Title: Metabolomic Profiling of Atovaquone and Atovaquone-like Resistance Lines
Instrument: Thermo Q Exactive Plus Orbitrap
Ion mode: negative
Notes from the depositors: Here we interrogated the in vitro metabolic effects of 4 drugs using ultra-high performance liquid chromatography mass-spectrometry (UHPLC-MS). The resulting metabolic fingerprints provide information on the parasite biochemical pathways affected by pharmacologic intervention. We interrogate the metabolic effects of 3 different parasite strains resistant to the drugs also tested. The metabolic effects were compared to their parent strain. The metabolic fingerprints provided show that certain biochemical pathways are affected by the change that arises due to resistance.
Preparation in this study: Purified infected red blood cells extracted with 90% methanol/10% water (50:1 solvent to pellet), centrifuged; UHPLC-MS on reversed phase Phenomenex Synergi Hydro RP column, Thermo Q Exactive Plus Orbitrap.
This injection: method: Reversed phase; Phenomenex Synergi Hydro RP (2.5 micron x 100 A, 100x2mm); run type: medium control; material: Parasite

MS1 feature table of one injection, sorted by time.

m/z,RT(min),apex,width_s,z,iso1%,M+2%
134.894,5.85,3.5e5,3,-,-,-
194.911,5.86,1.3e5,10,3,30,-
164.094,5.87,1.4e5,3,-,-,-
194.918,5.89,3.7e5,12,-,-,-
165.069,5.89,2.4e5,8,1,15,-
263.045,5.89,8.8e4,7,-,-,-
329.150,5.90,5.6e5,6,1,18,-
194.901,5.90,2.3e5,5,-,-,-
155.071,5.90,1.3e5,31,-,-,-
610.799,5.90,1.1e5,24,-,-,-
194.975,5.91,4.0e5,10,-,-,-
194.919,5.91,3.7e5,7,-,-,-
292.873,5.92,1.5e5,19,-,-,-
176.912,5.92,1.0e5,19,-,-,-
200.048,5.93,3.3e5,8,1,13,38
195.002,5.96,8.8e4,3,-,-,-
101.061,5.96,8.3e4,12,-,-,-
292.975,5.97,1.3e5,13,-,-,-
96.950,6.04,2.2e5,5,-,-,-
176.960,6.04,1.1e5,6,-,-,-
194.995,6.04,1.0e5,2,-,-,-
97.975,6.04,8.3e4,5,-,-,-
96.953,6.05,3.3e5,2,-,-,-
194.901,6.05,2.8e5,13,-,-,-
96.961,6.06,6.3e5,3,-,-,-
96.981,6.06,4.9e5,2,-,-,-
96.952,6.06,4.1e5,3,-,-,-
96.957,6.06,2.6e5,3,-,-,-
97.059,6.06,1.8e5,5,-,-,-
155.002,6.06,9.1e4,15,-,-,-
96.956,6.06,2.7e5,3,-,-,-
194.966,6.06,1.9e5,10,-,-,-
96.952,6.08,4.3e5,2,-,-,-
194.919,6.08,3.2e5,9,-,-,-
96.942,6.08,2.0e5,4,-,-,-
96.996,6.08,1.8e5,2,-,-,-
292.872,6.08,1.0e5,8,-,-,-
194.975,6.09,2.5e5,3,-,-,-
392.848,6.09,9.0e4,17,-,-,-
176.912,6.09,8.7e4,11,-,-,-
96.982,6.11,5.5e5,4,-,-,-
194.981,6.11,1.4e5,7,-,-,-
96.957,6.12,2.9e5,5,-,-,-
96.986,6.13,4.5e5,3,-,-,-
96.950,6.13,2.2e5,9,-,-,-
96.880,6.13,1.9e5,9,-,-,-
194.994,6.13,1.1e5,7,-,-,-
96.989,6.14,1.9e5,6,-,-,-
96.996,6.14,1.6e5,5,-,-,-
194.973,6.15,3.0e5,5,-,-,-
176.959,6.15,9.2e4,3,-,-,-
96.952,6.16,4.7e5,3,-,-,-
141.017,6.16,2.5e5,49,-,-,-
97.059,6.16,1.7e5,4,-,-,-
184.038,6.16,1.4e5,9,-,-,-
96.953,6.19,4.3e5,3,-,-,-
96.987,6.19,3.7e5,3,-,-,-
96.982,6.20,3.4e5,4,-,-,-
194.974,6.20,3.0e5,4,-,-,-
96.942,6.20,1.6e5,5,-,-,-
176.960,6.20,8.8e4,6,-,-,-
96.952,6.21,3.2e5,2,-,-,-
292.974,6.21,9.7e4,11,-,-,-
96.986,6.22,4.3e5,2,-,-,-
97.106,6.22,1.7e5,9,-,-,-
96.989,6.24,2.5e5,9,-,-,-
197.807,6.24,1.1e5,6,-,-,-
178.940,6.25,6.2e5,28,-,-,-
115.921,6.25,4.1e5,14,-,-,-
135.045,6.25,1.7e5,24,-,-,-
152.064,6.25,1.1e5,8,-,-,-
96.952,6.26,3.6e5,5,-,-,-
194.920,6.26,2.8e5,4,-,-,-
96.943,6.26,1.1e5,5,-,-,-
96.986,6.27,4.0e5,5,-,-,-
177.941,6.28,8.7e4,3,-,-,-
96.979,6.28,5.4e5,3,-,-,-
96.955,6.29,2.4e5,2,-,-,-
96.950,6.30,2.6e5,7,-,-,-
194.900,6.30,2.6e5,6,-,-,-
96.957,6.31,3.5e5,5,-,-,-
96.942,6.31,1.5e5,3,-,-,-
194.983,6.31,8.5e4,5,-,-,-
194.918,6.32,3.7e5,6,-,-,-
96.989,6.32,2.2e5,7,-,-,-
757.919,6.33,2.8e5,96,-,-,-
150.889,6.33,1.1e5,7,-,-,-
101.061,6.33,8.0e4,25,-,-,-
96.981,6.34,4.1e5,4,-,-,-
194.901,6.34,2.7e5,2,-,-,-
401.945,6.34,1.2e5,17,-,-,-
162.077,6.35,2.4e5,22,-,-,-
192.088,6.35,1.3e5,56,-,-,-
197.895,6.36,6.0e5,44,-,-,-
174.947,6.36,5.9e5,7,-,-,-
96.986,6.36,4.4e5,6,-,-,-
88.048,6.36,2.7e5,38,-,-,-
512.822,6.36,1.7e5,55,-,-,-
96.953,6.37,2.8e5,2,-,-,-
96.996,6.37,2.5e5,4,-,-,-
96.958,6.39,4.7e5,11,-,-,-
176.913,6.39,8.0e4,5,-,-,-
96.983,6.40,2.1e5,3,-,-,-
96.956,6.41,2.7e5,5,-,-,-
96.950,6.42,4.0e5,2,-,-,-
96.953,6.42,3.7e5,5,-,-,-
194.966,6.42,2.3e5,2,-,-,-
194.912,6.42,2.1e5,8,-,-,-
194.922,6.43,1.5e5,7,-,-,-
96.942,6.44,1.8e5,6,-,-,-
96.952,6.45,4.7e5,3,-,-,-
96.950,6.45,2.5e5,4,-,-,-
96.986,6.46,5.1e5,3,-,-,-
96.983,6.46,2.8e5,3,-,-,-
96.955,6.47,3.4e5,3,-,-,-
115.921,6.48,5.8e5,51,-,-,-
96.834,6.48,4.6e5,11,-,-,-
96.950,6.48,4.1e5,2,-,-,-
97.105,6.48,2.6e5,6,-,-,-
116.921,6.48,1.4e5,7,-,-,-
198.899,6.48,9.9e4,21,-,-,-
97.059,6.48,9.6e4,12,-,-,-
96.953,6.49,6.2e5,2,-,-,-
194.900,6.49,2.6e5,6,-,-,-
194.995,6.49,2.0e5,7,-,-,-
96.996,6.49,1.9e5,6,-,-,-
119.035,6.49,1.9e5,32,-,-,-
153.871,6.49,1.8e5,43,-,-,-
96.944,6.49,1.9e5,5,-,-,-
89.024,6.49,1.3e5,30,-,-,-
115.040,6.49,1.1e5,37,-,-,-
96.952,6.50,6.1e5,2,-,-,-
194.918,6.50,4.2e5,6,-,-,-
444.820,6.52,1.2e5,3,-,-,-
169.835,6.52,9.3e4,9,-,-,-
96.986,6.53,6.3e5,3,-,-,-
194.994,6.54,2.2e5,3,-,-,-
292.974,6.55,1.8e5,15,-,-,-
194.974,6.56,5.7e5,17,-,-,-
194.901,6.56,2.4e5,4,-,-,-
96.952,6.57,5.6e5,3,-,-,-
96.957,6.57,3.8e5,7,-,-,-
292.874,6.58,1.2e5,12,-,-,-
176.913,6.58,9.5e4,8,-,-,-
195.001,6.59,9.8e4,9,-,-,-
96.952,6.60,4.6e5,2,-,-,-
96.996,6.60,2.0e5,5,-,-,-
194.979,6.60,1.3e5,10,-,-,-
208.074,6.60,8.3e4,15,-,-,-
95.962,6.60,8.2e4,8,-,-,-
130.087,6.61,6.2e5,13,-,-,-
96.987,6.61,5.7e5,2,-,-,-
96.953,6.61,3.4e5,2,-,-,-
96.956,6.62,4.4e5,6,-,-,-
194.920,6.62,3.1e5,7,-,-,-
96.983,6.63,3.4e5,5,-,-,-
96.996,6.63,2.5e5,5,-,-,-
176.960,6.63,1.7e5,26,-,-,-
195.023,6.63,9.8e4,6,-,-,-
194.995,6.64,2.1e5,5,-,-,-
292.878,6.64,9.3e4,8,-,-,-
496.863,6.65,1.6e5,54,-,-,-
188.963,6.65,8.0e4,17,-,-,-
96.989,6.66,3.5e5,3,-,-,-
234.098,6.66,9.1e4,8,-,-,-
129.056,6.67,1.1e5,5,-,-,-
194.910,6.67,8.0e4,3,-,-,-
96.942,6.68,2.1e5,10,-,-,-
112.985,6.68,1.6e5,23,-,-,-
195.001,6.68,1.0e5,25,-,-,-
96.986,6.69,5.3e5,3,-,-,-
194.980,6.69,2.0e5,11,-,-,-
195.023,6.69,1.1e5,10,-,-,-
194.871,6.69,8.1e4,5,-,-,-
194.926,6.71,3.7e5,3,-,-,-
97.059,6.71,3.0e5,5,-,-,-
96.996,6.71,2.8e5,5,-,-,-
96.879,6.71,2.2e5,7,-,-,-
292.974,6.71,2.2e5,13,-,-,-
195.201,6.71,1.1e5,6,-,-,-
194.690,6.71,9.7e4,12,-,-,-
392.849,6.71,8.3e4,5,-,-,-
96.989,6.72,3.3e5,7,-,-,-
194.994,6.72,2.4e5,5,-,-,-
194.891,6.72,1.4e5,13,-,-,-
737.742,6.72,1.2e5,10,-,-,-
96.834,6.73,5.3e5,13,-,-,-
96.953,6.73,2.8e5,3,-,-,-
97.105,6.73,2.7e5,15,-,-,-
177.940,6.73,2.2e5,26,-,-,-
391.905,6.73,2.0e5,25,-,-,-
97.975,6.73,1.3e5,27,-,-,-
194.906,6.73,1.2e5,13,-,-,-
490.881,6.74,3.6e5,46,-,-,-
96.953,6.75,4.3e5,3,-,-,-
195.333,6.75,1.1e5,27,-,-,-
293.013,6.75,9.0e4,7,-,-,-
96.950,6.76,4.2e5,5,-,-,-
96.996,6.76,2.5e5,3,-,-,-
194.901,6.77,2.4e5,13,-,-,-
176.912,6.77,1.6e5,4,-,-,-
100.933,6.78,4.9e5,67,-,-,-
96.943,6.78,2.4e5,7,-,-,-
230.923,6.78,8.1e4,7,-,-,-
95.960,6.78,8.0e4,15,-,-,-
97.059,6.79,3.0e5,2,-,-,-
96.990,6.79,2.9e5,3,-,-,-
194.970,6.79,2.6e5,26,-,-,-
195.202,6.79,1.1e5,10,-,-,-
195.335,6.80,1.1e5,14,-,-,-
292.834,6.80,8.9e4,13,-,-,-
96.880,6.81,3.2e5,7,-,-,-
97.106,6.81,2.9e5,12,-,-,-
194.899,6.81,2.4e5,21,-,-,-
184.038,6.81,1.6e5,41,-,-,-
171.830,6.81,1.5e5,6,-,-,-
194.985,6.81,1.2e5,17,-,-,-
194.691,6.81,1.2e5,12,-,-,-
132.930,6.81,1.1e5,11,-,-,-
194.993,6.81,1.1e5,6,-,-,-
686.835,6.81,1.1e5,11,-,-,-
111.020,6.82,1.7e5,10,-,-,-
143.071,6.82,8.2e4,8,-,-,-
190.037,6.83,4.4e5,14,-,-,-
96.990,6.83,3.6e5,3,-,-,-
96.950,6.83,3.3e5,7,-,-,-
132.962,6.83,1.1e5,4,-,-,-
235.072,6.84,6.3e5,5,1,21,-
96.996,6.84,2.8e5,5,-,-,-
195.023,6.84,1.1e5,8,-,-,-
145.087,6.84,8.5e4,3,-,-,-
96.952,6.85,6.2e5,9,-,-,-
96.957,6.85,6.2e5,3,-,-,-
97.974,6.85,5.6e5,40,-,-,-
782.808,6.85,4.4e5,36,-,-,-
333.049,6.85,3.8e5,5,1,17,-
194.911,6.85,2.4e5,3,-,-,-
176.959,6.85,1.8e5,8,-,-,-
96.989,6.86,4.6e5,4,-,-,-
194.559,6.86,1.9e5,21,-,-,-
195.002,6.86,1.8e5,11,-,-,-
194.889,6.86,1.1e5,16,-,-,-
292.860,6.86,8.8e4,14,-,-,-
194.913,6.87,2.6e5,10,-,-,-
588.858,6.87,2.4e5,46,-,-,-
292.870,6.89,2.1e5,4,-,-,-
173.829,6.89,8.8e4,22,-,-,-
716.006,6.89,2.8e5,32,-,-,-
194.980,6.89,2.3e5,5,-,-,-
398.886,6.89,1.7e5,18,-,-,-
195.952,6.89,1.7e5,26,-,-,-
131.944,6.89,1.3e5,5,-,-,-
200.051,6.89,1.1e5,17,-,-,-
587.858,6.89,8.6e4,17,-,-,-
130.051,6.89,8.4e4,11,-,-,-
130.087,6.90,5.0e5,14,-,-,-
176.911,6.90,1.7e5,4,-,-,-
177.941,6.91,1.7e5,8,-,-,-
169.835,6.91,1.5e5,3,-,-,-
96.986,6.92,4.7e5,5,-,-,-
197.895,6.92,4.2e5,13,-,-,-
96.989,6.92,3.1e5,2,-,-,-
96.950,6.93,3.0e5,9,-,-,-
194.095,6.93,1.5e5,25,-,-,-
156.925,6.93,1.2e5,18,-,-,-
96.996,6.94,2.1e5,3,-,-,-
194.919,6.95,5.9e5,4,-,-,-
96.958,6.96,5.2e5,3,-,-,-
194.900,6.96,2.2e5,6,-,-,-
176.912,6.96,1.2e5,2,-,-,-
96.982,6.97,5.9e5,5,-,-,-
194.975,6.97,5.4e5,10,-,-,-
96.943,6.97,2.0e5,10,-,-,-
292.976,6.97,2.0e5,10,-,-,-
132.962,6.97,1.1e5,7,-,-,-
96.986,6.98,3.4e5,3,-,-,-
96.996,6.98,2.3e5,3,-,-,-
176.960,6.98,1.2e5,7,-,-,-
194.986,6.98,1.1e5,11,-,-,-
195.023,6.98,8.8e4,8,-,-,-
178.940,6.99,6.2e5,8,-,-,-
194.919,6.99,5.4e5,8,-,-,-
194.926,6.99,5.1e5,3,-,-,-
169.833,6.99,4.4e5,62,-,-,-
96.982,6.99,4.0e5,11,-,-,-
194.981,6.99,1.9e5,6,-,-,-
292.887,6.99,1.7e5,2,-,-,-
176.912,6.99,1.4e5,6,-,-,-
176.919,6.99,1.1e5,2,-,-,-
157.862,7.00,5.7e5,18,-,-,-
167.837,7.00,5.2e5,57,-,-,-
96.952,7.00,4.7e5,5,-,-,-
96.989,7.00,2.3e5,6,-,-,-
171.832,7.00,2.3e5,17,-,-,-
132.931,7.00,1.2e5,11,-,-,-
96.990,7.01,3.0e5,2,-,-,-
96.983,7.01,2.9e5,3,-,-,-
194.915,7.01,1.2e5,2,-,-,-
195.003,7.01,1.0e5,7,-,-,-
288.014,7.01,9.4e4,16,-,-,-
154.869,7.02,6.0e5,30,-,-,-
96.986,7.02,5.2e5,3,-,-,-
96.834,7.02,4.2e5,7,-,-,-
156.866,7.02,4.1e5,19,-,-,-
96.952,7.02,4.0e5,3,-,-,-
133.950,7.02,9.6e4,10,-,-,-
194.995,7.03,1.8e5,11,-,-,-
96.942,7.03,1.8e5,3,-,-,-
132.900,7.04,5.1e5,8,-,-,-
96.953,7.04,2.6e5,3,-,-,-
610.800,7.04,8.8e4,25,-,-,-
151.874,7.05,2.9e5,19,-,-,-
133.014,7.05,1.5e5,17,-,-,-
197.895,7.06,2.9e5,13,-,-,-
174.839,7.07,2.0e5,21,-,-,-
400.948,7.07,8.7e4,5,-,-,-
194.975,7.08,2.8e5,3,-,-,-
226.013,7.08,1.1e5,13,-,-,-
381.812,7.08,8.1e4,14,-,-,-
96.990,7.09,2.3e5,3,-,-,-
136.893,7.09,2.1e5,20,-,-,-
96.997,7.09,9.3e4,8,-,-,-
96.950,7.10,1.9e5,8,-,-,-
127.017,7.10,3.4e5,27,-,-,-
96.952,7.10,2.7e5,9,-,-,-
94.925,7.10,1.3e5,5,-,-,-
194.897,7.10,1.2e5,17,-,-,-
194.900,7.10,1.2e5,8,-,-,-
292.870,7.10,9.3e4,3,-,-,-
137.892,7.11,5.2e5,13,-,-,-
399.948,7.11,3.6e5,9,-,-,-
172.842,7.11,2.1e5,11,-,-,-
401.945,7.11,2.0e5,10,1,23,23
132.962,7.11,1.1e5,5,-,-,-
96.989,7.13,1.2e5,3,-,-,-
319.811,7.13,8.3e4,5,-,-,-
134.866,7.14,8.4e4,55,-,-,-
132.868,7.15,1.9e5,33,-,-,-
96.988,7.15,1.9e5,3,-,-,-
194.996,7.15,1.1e5,9,-,-,-
132.900,7.16,6.2e5,8,-,-,-
158.925,7.16,4.2e5,8,-,-,-
292.872,7.16,1.1e5,13,-,-,-
96.990,7.16,8.9e4,3,-,-,-
132.931,7.16,8.9e4,5,-,-,-
96.987,7.17,2.1e5,6,-,-,-
208.074,7.17,1.9e5,11,-,-,-
96.979,7.18,5.6e5,3,-,-,-
96.959,7.18,4.3e5,3,-,-,-
194.973,7.18,3.0e5,3,-,-,-
96.981,7.18,2.9e5,4,-,-,-
273.159,7.20,9.3e4,10,-,-,-
196.811,7.21,6.2e5,16,-,-,-
164.836,7.21,6.1e5,6,-,-,-
96.960,7.21,4.5e5,2,-,-,-
144.030,7.21,4.2e5,22,1,10,-
96.980,7.21,4.0e5,2,-,-,-
198.918,7.21,3.4e5,11,-,-,-
198.053,7.21,3.2e5,57,-,-,-
624.800,7.21,2.8e5,24,-,-,-
156.043,7.21,2.6e5,33,-,-,-
138.890,7.21,2.2e5,16,-,-,-
159.041,7.21,1.8e5,22,-,-,-
168.043,7.21,1.7e5,9,-,-,-
96.988,7.21,1.6e5,4,-,-,-
136.947,7.21,1.6e5,15,-,-,-
132.030,7.21,1.3e5,21,-,-,-
152.872,7.21,1.3e5,6,-,-,-
722.777,7.21,1.3e5,17,-,-,-
414.886,7.21,1.3e5,12,-,-,-
221.852,7.21,1.2e5,11,-,-,-
422.223,7.21,1.1e5,8,-,-,-
365.226,7.21,1.1e5,12,-,-,-
316.909,7.21,9.1e4,13,-,-,-
132.962,7.21,8.6e4,3,-,-,-
216.092,7.22,3.6e5,12,-,-,-
218.089,7.22,2.0e5,12,-,-,-
184.038,7.22,1.9e5,10,-,-,-
194.920,7.22,1.9e5,4,-,-,-
192.902,7.22,1.8e5,12,-,-,-
512.863,7.22,8.8e4,12,-,-,-
706.813,7.23,6.2e5,18,-,-,-
127.017,7.23,3.4e5,7,-,-,-
630.818,7.23,2.7e5,10,-,-,-
203.799,7.23,2.6e5,16,-,-,-
144.035,7.23,2.5e5,9,-,-,-
526.823,7.23,2.3e5,17,-,-,-
268.870,7.23,2.1e5,15,-,-,-
728.795,7.23,2.1e5,10,-,-,-
206.870,7.23,2.0e5,38,-,-,-
146.032,7.23,1.8e5,10,-,-,-
164.839,7.23,1.5e5,10,-,-,-
255.098,7.23,1.5e5,9,-,-,-
219.855,7.23,1.5e5,10,-,-,-
208.867,7.23,1.3e5,37,-,-,-
367.223,7.23,1.1e5,14,1,23,-
330.879,7.23,8.4e4,13,-,-,-
164.836,7.24,4.8e5,2,-,-,-
532.841,7.24,2.7e5,13,-,-,-
186.966,7.24,2.4e5,48,-,-,-
